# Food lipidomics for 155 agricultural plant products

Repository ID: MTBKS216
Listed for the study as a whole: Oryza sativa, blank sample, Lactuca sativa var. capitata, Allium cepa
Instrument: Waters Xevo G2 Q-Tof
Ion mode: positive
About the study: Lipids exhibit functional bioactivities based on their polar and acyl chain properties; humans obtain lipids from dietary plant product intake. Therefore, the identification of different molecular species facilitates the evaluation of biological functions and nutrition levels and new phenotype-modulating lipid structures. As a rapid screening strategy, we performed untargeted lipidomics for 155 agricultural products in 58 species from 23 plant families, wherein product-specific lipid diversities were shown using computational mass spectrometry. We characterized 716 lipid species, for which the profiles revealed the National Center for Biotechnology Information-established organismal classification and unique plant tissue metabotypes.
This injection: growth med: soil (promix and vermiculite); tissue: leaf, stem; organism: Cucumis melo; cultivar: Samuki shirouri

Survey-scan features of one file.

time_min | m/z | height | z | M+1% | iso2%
6.57 | 780.627 | 1.0e3 | - | - | -
6.57 | 778.536 | 9.7e2 | - | - | -
6.57 | 535.425 | 8.3e2 | - | - | -
6.57 | 749.626 | 7.4e2 | - | - | -
6.57 | 695.649 | 6.8e2 | - | - | -
6.57 | 1436.977 | 6.0e2 | 1 | 45 | -
6.57 | 183.151 | 5.8e2 | - | - | -
6.57 | 522.499 | 5.0e2 | - | - | -
6.57 | 652.654 | 4.4e2 | - | - | -
6.57 | 713.484 | 4.4e2 | - | - | -
6.57 | 1468.933 | 4.4e2 | - | - | -
6.57 | 905.769 | 4.0e2 | - | - | -
6.57 | 832.678 | 3.8e2 | - | - | -
6.58 | 1055.796 | 7.1e2 | - | - | -
6.58 | 766.615 | 7.0e2 | - | - | -
6.58 | 1058.820 | 5.6e2 | - | - | -
6.58 | 129.101 | 4.0e2 | - | - | -
6.58 | 716.519 | 3.6e2 | - | - | -
6.58 | 892.534 | 3.6e2 | - | - | -
6.60 | 812.641 | 1.2e3 | - | - | -
6.60 | 846.688 | 1.1e3 | - | - | -
6.60 | 784.659 | 8.8e2 | 1 | 54 | -
6.60 | 149.024 | 6.9e2 | - | - | -
6.60 | 825.665 | 4.5e2 | - | - | -
6.60 | 589.525 | 4.3e2 | - | - | -
6.60 | 785.595 | 4.2e2 | - | - | -
6.60 | 428.384 | 3.3e2 | - | - | -
6.60 | 517.498 | 1.4e3 | 1 | 49 | -
6.60 | 726.715 | 4.7e2 | - | - | -
6.60 | 781.557 | 4.4e2 | - | - | -
6.60 | 854.675 | 3.6e2 | - | - | -
6.60 | 301.216 | 3.4e2 | - | - | -
6.61 | 1446.988 | 1.1e3 | - | - | -
6.61 | 823.658 | 4.6e2 | - | - | -
6.61 | 780.038 | 3.5e2 | - | - | -
6.62 | 1464.979 | 1.5e3 | - | - | -
6.62 | 537.512 | 6.3e2 | - | - | -
6.62 | 1032.802 | 6.0e2 | - | - | -
6.62 | 414.301 | 5.2e2 | - | - | -
6.62 | 1076.841 | 4.8e2 | - | - | -
6.62 | 427.378 | 4.6e2 | - | - | -
6.62 | 847.679 | 4.6e2 | - | - | -
6.62 | 885.721 | 4.5e2 | - | - | -
6.62 | 1438.964 | 4.4e2 | - | - | -
6.62 | 899.719 | 4.1e2 | - | - | -
6.63 | 544.549 | 1.2e3 | - | - | -
6.63 | 1446.944 | 9.2e2 | - | - | -
6.63 | 1000.803 | 8.2e2 | 1 | 69 | -
6.63 | 114.093 | 7.4e2 | - | - | -
6.63 | 812.680 | 5.8e2 | - | - | -
6.63 | 873.730 | 4.8e2 | - | - | -
6.63 | 1006.807 | 4.0e2 | - | - | -
6.63 | 785.577 | 3.9e2 | - | - | -
6.63 | 1444.948 | 3.6e2 | - | - | -
6.63 | 823.689 | 3.6e2 | - | - | -
6.64 | 865.687 | 1.1e3 | - | - | -
6.64 | 689.492 | 7.6e2 | - | - | -
6.64 | 896.700 | 6.4e2 | - | - | -
6.64 | 780.497 | 5.3e2 | - | - | -
6.64 | 155.118 | 5.2e2 | - | - | -
6.64 | 1078.849 | 4.4e2 | - | - | -
6.64 | 912.757 | 4.1e2 | - | - | -
6.64 | 810.692 | 4.0e2 | - | - | -
6.65 | 825.689 | 7.5e2 | - | - | -
6.65 | 580.569 | 5.9e2 | - | - | -
6.65 | 760.579 | 4.3e2 | - | - | -
6.65 | 781.541 | 3.9e2 | - | - | -
6.65 | 545.539 | 3.9e2 | - | - | -
6.65 | 710.482 | 8.1e2 | - | - | -
6.65 | 279.155 | 6.4e2 | - | - | -
6.65 | 1076.824 | 6.1e2 | 1 | 44 | -
6.65 | 545.548 | 6.0e2 | - | - | -
6.66 | 1467.938 | 9.4e2 | 1 | 48 | -
6.66 | 1437.959 | 6.7e2 | - | - | -
6.66 | 171.147 | 5.7e2 | - | - | -
6.66 | 429.327 | 5.1e2 | - | - | -
6.66 | 902.778 | 4.8e2 | - | - | -
6.66 | 883.545 | 4.4e2 | - | - | -
6.67 | 758.564 | 1.6e3 | - | - | -
6.67 | 756.552 | 1.6e3 | 1 | 54 | -
6.67 | 894.545 | 1.2e3 | - | - | -
6.67 | 884.708 | 1.1e3 | - | - | -
6.67 | 784.560 | 7.8e2 | - | - | -
6.67 | 873.530 | 6.6e2 | - | - | -
6.67 | 738.699 | 1.1e3 | - | - | -
6.67 | 865.692 | 1.0e3 | 1 | 74 | -
6.67 | 690.504 | 1.0e3 | - | - | -
6.67 | 714.513 | 5.9e2 | - | - | -
6.67 | 713.496 | 3.7e2 | - | - | -
6.68 | 936.614 | 1.2e3 | - | - | -
6.68 | 580.562 | 8.9e2 | - | - | -
6.68 | 709.689 | 8.2e2 | - | - | -
6.68 | 1468.921 | 4.4e2 | - | - | -
6.68 | 593.562 | 4.2e2 | - | - | -
6.69 | 1464.960 | 1.2e3 | - | - | -
6.69 | 1445.945 | 1.1e3 | - | - | -
6.69 | 544.538 | 7.4e2 | - | - | -
6.69 | 895.523 | 7.1e2 | - | - | -
6.69 | 739.702 | 5.8e2 | - | - | -
6.69 | 761.594 | 4.8e2 | - | - | -
6.69 | 338.343 | 3.6e2 | - | - | -
6.69 | 551.418 | 3.6e2 | - | - | -
6.70 | 708.684 | 1.4e3 | - | - | -
6.70 | 888.771 | 7.7e2 | - | - | -
6.70 | 1026.804 | 5.2e2 | - | - | -
6.70 | 886.745 | 5.1e2 | - | - | -
6.70 | 921.746 | 4.0e2 | 1 | 62 | -
6.70 | 207.160 | 3.8e2 | - | - | -
6.71 | 594.576 | 1.6e3 | - | - | -
6.71 | 784.578 | 6.9e2 | - | - | -
6.71 | 190.957 | 6.1e2 | - | - | -
6.71 | 885.734 | 5.1e2 | - | - | -
6.72 | 780.545 | 7.4e2 | - | - | -
6.72 | 185.116 | 6.7e2 | - | - | -
6.72 | 910.751 | 5.0e2 | - | - | -
6.72 | 129.105 | 3.9e2 | - | - | -
6.73 | 149.933 | 8.1e2 | - | - | -
6.73 | 149.027 | 6.3e2 | - | - | -
6.73 | 930.611 | 4.6e2 | - | - | -
6.73 | 139.123 | 4.5e2 | - | - | -
6.73 | 573.493 | 3.7e2 | - | - | -
6.73 | 147.932 | 1.0e3 | - | - | -
6.73 | 883.695 | 9.9e2 | - | - | -
6.73 | 868.675 | 6.7e2 | - | - | -
6.73 | 1461.980 | 4.0e2 | - | - | -
6.73 | 824.675 | 4.0e2 | - | - | -
6.74 | 758.562 | 1.3e3 | - | - | -
6.74 | 757.544 | 6.6e2 | - | - | -
6.74 | 885.717 | 5.4e2 | - | - | -
6.74 | 874.579 | 4.2e2 | - | - | -
6.75 | 851.618 | 1.5e3 | - | - | -
6.75 | 158.153 | 7.0e2 | - | - | -
6.75 | 1059.850 | 3.7e2 | 1 | 55 | -
6.76 | 852.607 | 8.9e2 | - | - | -
6.76 | 763.705 | 6.7e2 | - | - | -
6.76 | 1466.002 | 5.0e2 | - | - | -
6.76 | 167.031 | 3.5e2 | - | - | -
6.77 | 882.701 | 1.3e3 | - | - | -
6.77 | 908.511 | 7.2e2 | - | - | -
6.77 | 712.483 | 6.3e2 | - | - | -
6.77 | 1058.826 | 6.1e2 | 1 | 106 | -
6.77 | 852.633 | 3.9e2 | - | - | -
6.77 | 427.374 | 3.8e2 | - | - | -
6.77 | 871.701 | 1.7e3 | - | - | -
6.77 | 565.544 | 1.0e3 | 1 | 46 | -
6.77 | 778.545 | 6.9e2 | - | - | -
6.77 | 188.958 | 6.5e2 | - | - | -
6.77 | 786.591 | 5.8e2 | - | - | -
6.77 | 671.627 | 5.7e2 | 1 | 49 | -
6.77 | 759.569 | 4.8e2 | - | - | -
6.77 | 199.169 | 4.3e2 | - | - | -
6.77 | 748.675 | 4.3e2 | - | - | -
6.77 | 874.600 | 4.2e2 | - | - | -
6.77 | 716.520 | 3.6e2 | - | - | -
6.77 | 1460.986 | 3.3e2 | - | - | -
6.78 | 391.279 | 1.6e3 | - | - | -
6.78 | 762.687 | 1.1e3 | - | - | -
6.78 | 1445.909 | 5.7e2 | - | - | -
6.78 | 896.702 | 4.8e2 | - | - | -
6.79 | 553.537 | 1.4e3 | - | - | -
6.79 | 882.692 | 9.4e2 | - | - | -
6.79 | 780.535 | 6.1e2 | - | - | -
6.79 | 450.353 | 3.8e2 | - | - | -
6.79 | 872.679 | 3.8e2 | - | - | -
6.80 | 893.537 | 1.4e3 | 1 | 69 | -
6.80 | 535.430 | 8.9e2 | - | - | -
6.80 | 778.528 | 3.3e2 | - | - | -
6.81 | 745.701 | 9.9e2 | - | - | -
6.81 | 183.150 | 8.6e2 | - | - | -
6.81 | 392.282 | 4.2e2 | - | - | -
6.81 | 892.679 | 3.6e2 | - | - | -
6.81 | 691.507 | 3.5e2 | - | - | -
6.82 | 1439.965 | 1.3e3 | 1 | 34 | -
6.82 | 744.683 | 1.1e3 | - | - | -
6.82 | 535.438 | 1.1e3 | - | - | -
6.82 | 759.727 | 9.6e2 | 1 | 49 | -
6.82 | 1052.837 | 8.2e2 | - | - | -
6.82 | 708.669 | 6.2e2 | - | - | -
6.82 | 566.546 | 5.7e2 | - | - | -
6.82 | 191.178 | 5.4e2 | - | - | -
6.82 | 856.685 | 3.7e2 | - | - | -
6.83 | 730.682 | 1.3e3 | - | - | -
6.83 | 149.132 | 7.4e2 | - | - | -
6.83 | 149.023 | 7.2e2 | - | - | -
6.83 | 189.165 | 6.0e2 | - | - | -
6.83 | 537.522 | 5.7e2 | - | - | -
6.83 | 731.695 | 5.7e2 | - | - | -
6.83 | 857.519 | 4.6e2 | - | - | -
6.83 | 582.582 | 4.3e2 | - | - | -
6.83 | 717.518 | 4.0e2 | - | - | -
6.84 | 147.928 | 8.5e2 | - | - | -
6.84 | 552.427 | 7.2e2 | - | - | -
6.84 | 689.500 | 6.8e2 | - | - | -
6.84 | 203.181 | 6.8e2 | - | - | -
6.84 | 760.575 | 6.6e2 | - | - | -
6.84 | 392.289 | 5.9e2 | - | - | -
6.84 | 907.514 | 5.4e2 | - | - | -
6.84 | 155.117 | 4.7e2 | - | - | -
6.84 | 847.673 | 4.5e2 | - | - | -
6.84 | 1448.977 | 4.2e2 | - | - | -
